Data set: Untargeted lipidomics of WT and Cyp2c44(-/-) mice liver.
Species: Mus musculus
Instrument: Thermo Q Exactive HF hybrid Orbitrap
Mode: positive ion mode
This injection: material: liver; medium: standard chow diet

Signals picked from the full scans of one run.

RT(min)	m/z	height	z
10.38	940.869	4.9e6	1
10.38	537.523	3.3e6	1
10.38	819.780	1.7e6	-
10.38	1488.408	1.6e6	1
10.38	809.683	1.5e6	1
10.38	694.651	1.4e6	-
10.38	1332.314	1.2e6	-
10.38	1514.422	1.1e6	-
10.39	1019.954	3.5e6	1
10.39	1325.268	3.5e6	-
10.39	243.211	2.2e6	-
10.39	1303.204	2.0e6	-
10.39	663.455	1.8e6	1
10.39	1309.245	1.6e6	1
10.39	674.673	1.5e6	-
10.39	1026.996	1.1e6	1
10.39	313.274	9.1e5	-
10.41	386.378	6.6e6	1
10.41	1557.445	2.0e6	1
10.41	257.226	1.4e6	-
10.41	203.179	1.2e6	-
10.41	226.708	9.1e5	-
10.42	642.619	8.5e6	1
10.42	850.825	3.9e6	1
10.42	680.481	2.4e6	1
10.42	1276.191	2.0e6	1
10.42	876.841	1.9e6	1
10.42	1532.434	1.3e6	-
10.42	391.284	1.3e6	-
10.42	569.493	1.1e6	-
10.44	942.885	7.8e6	1
10.44	419.315	2.5e6	-
10.44	972.895	2.0e6	1
10.44	461.362	1.4e6	-
10.44	858.830	1.3e6	-
10.44	338.342	1.1e6	-
10.45	920.865	8.6e6	1
10.45	806.798	5.5e6	1
10.45	946.880	5.2e6	1
10.45	1127.061	3.4e6	1
10.45	992.902	2.5e6	1
10.45	383.367	2.4e6	-
10.45	832.814	2.4e6	1
10.45	1307.232	2.1e6	1
10.45	824.809	1.9e6	-
10.45	1010.909	1.2e6	1
10.45	1283.227	9.2e5	1
10.47	591.571	3.7e6	1
10.47	894.849	2.7e6	-
10.47	1012.927	1.7e6	1
10.47	1114.973	1.4e6	1
10.49	968.900	2.1e6	1
10.49	847.815	1.5e6	1
10.49	1110.979	1.0e6	1
10.50	565.556	3.5e6	1
10.52	904.872	2.1e6	1
10.53	908.866	8.2e6	1
10.53	878.857	3.7e6	1
10.53	970.917	2.9e6	1
10.53	974.911	1.8e6	1
10.55	1323.264	5.4e6	1
10.55	852.841	2.3e6	1
10.55	860.845	2.3e6	1
10.55	948.895	1.9e6	1
10.55	670.651	1.7e6	-
10.57	1090.953	6.3e6	1
10.57	834.829	3.3e6	1
10.57	1014.943	1.4e6	1
10.57	421.346	1.1e6	-
10.58	988.928	6.1e6	1
10.58	619.603	1.5e6	1
10.60	1038.922	2.9e6	1
10.60	593.587	1.8e6	-
10.60	848.844	1.4e6	1
10.60	1081.914	1.3e6	-
10.60	808.813	1.1e6	1
10.60	612.557	1.1e6	-
10.62	962.912	6.0e6	1
10.62	542.464	2.1e6	1
10.62	932.905	1.0e6	1
10.62	894.757	9.7e5	1
10.64	972.933	3.0e6	1
10.64	922.787	2.9e6	-
10.64	920.773	2.9e6	1
10.64	906.888	2.1e6	1
10.64	335.273	1.8e6	-
10.64	870.757	1.2e6	1
10.64	1078.952	1.1e6	1
10.65	1052.938	3.9e6	1
10.65	896.772	2.5e6	1
10.65	888.877	1.6e6	1
10.65	348.202	1.5e6	-
10.65	880.872	1.3e6	-
10.67	862.861	2.4e6	1
10.67	537.445	1.6e6	1
10.71	1049.928	9.0e6	1
10.71	793.687	6.6e6	1
10.71	203.220	1.8e6	-
10.71	285.258	1.6e6	-
10.71	1108.996	1.3e6	1
10.71	266.733	1.3e6	2
10.71	266.984	1.1e6	-
10.71	876.873	9.0e5	1
10.72	894.887	4.4e6	1
10.76	1080.967	6.0e6	1
10.76	974.948	2.3e6	1
10.76	354.285	1.4e6	-
10.78	872.772	6.1e6	-
10.78	378.212	4.1e6	-
10.78	448.350	3.2e6	-
10.78	336.202	2.4e6	1
10.78	890.893	1.7e6	1
10.78	923.791	1.7e6	-
10.78	380.228	1.5e6	-
10.78	306.191	1.4e6	-
10.78	278.160	1.3e6	-
10.78	436.254	1.2e6	1
10.78	948.801	9.6e5	1
10.78	360.238	9.2e5	-
10.80	1065.941	3.7e6	-
10.80	948.933	3.4e6	1
10.80	898.787	3.3e6	-
10.80	1090.952	2.7e6	1
10.80	1120.999	1.0e6	1
10.81	1077.957	9.8e5	1
10.83	923.921	1.0e6	-
10.87	420.259	1.4e6	-
10.87	418.243	9.9e5	-
10.88	297.243	1.2e6	1
10.88	1053.941	1.2e6	-
10.90	1399.310	5.1e6	1
10.92	1092.968	5.7e6	1
10.94	1123.014	9.4e5	-
10.98	790.539	1.1e6	-
11.01	760.586	7.1e6	-
11.01	782.571	5.7e6	-
11.01	807.575	4.0e6	1
11.01	768.556	3.0e6	-
11.01	832.587	9.2e5	1
11.03	392.228	2.0e6	-
11.05	214.090	4.0e6	1
11.05	334.186	3.7e6	-
11.06	806.571	7.7e6	-
11.06	786.602	6.0e6	1
11.06	764.524	4.4e6	1
11.06	834.602	3.9e6	1
11.06	761.590	3.0e6	-
11.06	783.575	2.8e6	1
11.06	634.542	1.6e6	1
11.06	904.593	1.5e6	-
11.06	636.557	1.5e6	-
11.06	611.545	9.5e5	-
11.06	744.556	9.3e5	-
11.08	810.602	4.4e6	-
11.08	769.559	1.5e6	-
11.08	812.613	1.1e6	1
11.08	364.233	9.8e5	-
11.10	793.559	1.7e6	-
11.10	734.571	1.2e6	1
11.14	638.573	1.0e6	-
11.14	785.590	9.5e5	-
11.15	811.606	2.4e6	-
11.15	610.542	2.2e6	-
11.15	662.573	1.5e6	-
11.19	792.555	3.4e6	-
11.21	762.595	9.2e5	-
11.30	433.331	1.2e6	-
11.37	290.160	2.4e6	-
11.58	383.331	9.4e5	-
11.63	438.292	1.6e6	-
11.63	332.207	1.1e6	-
11.63	248.149	1.0e6	-
11.85	238.086	1.6e6	-
12.02	322.186	1.7e6	-
12.02	292.175	9.6e5	-
12.03	304.176	2.0e6	-
12.03	346.222	1.3e6	-
12.05	316.176	1.2e6	-
12.07	318.191	3.5e6	-
12.07	362.217	3.4e6	-
12.07	376.233	1.8e6	-
12.07	320.207	1.3e6	-
12.09	374.217	1.0e6	-
12.17	403.426	1.4e6	1
12.17	343.116	1.1e6	-
12.17	401.157	9.2e5	-
12.20	469.484	9.1e6	1
12.20	465.453	6.4e6	1
12.20	467.468	5.9e6	1
12.20	226.952	4.1e6	-
12.20	259.250	4.1e6	-
12.20	279.255	3.4e6	-
12.20	513.453	3.3e6	1
12.20	489.453	1.8e6	1
12.20	453.453	1.4e6	-
12.20	242.926	1.3e6	-
12.20	362.927	1.2e6	-
12.20	439.437	9.6e5	-
12.20	430.914	9.3e5	-
12.20	294.939	9.2e5	-
12.22	203.223	8.2e6	1
12.22	273.229	7.3e6	1
12.22	245.234	1.2e6	-
12.28	836.546	1.1e6	1
12.65	213.207	2.2e6	1
14.13	420.259	9.4e5	-
14.23	378.212	3.0e6	-
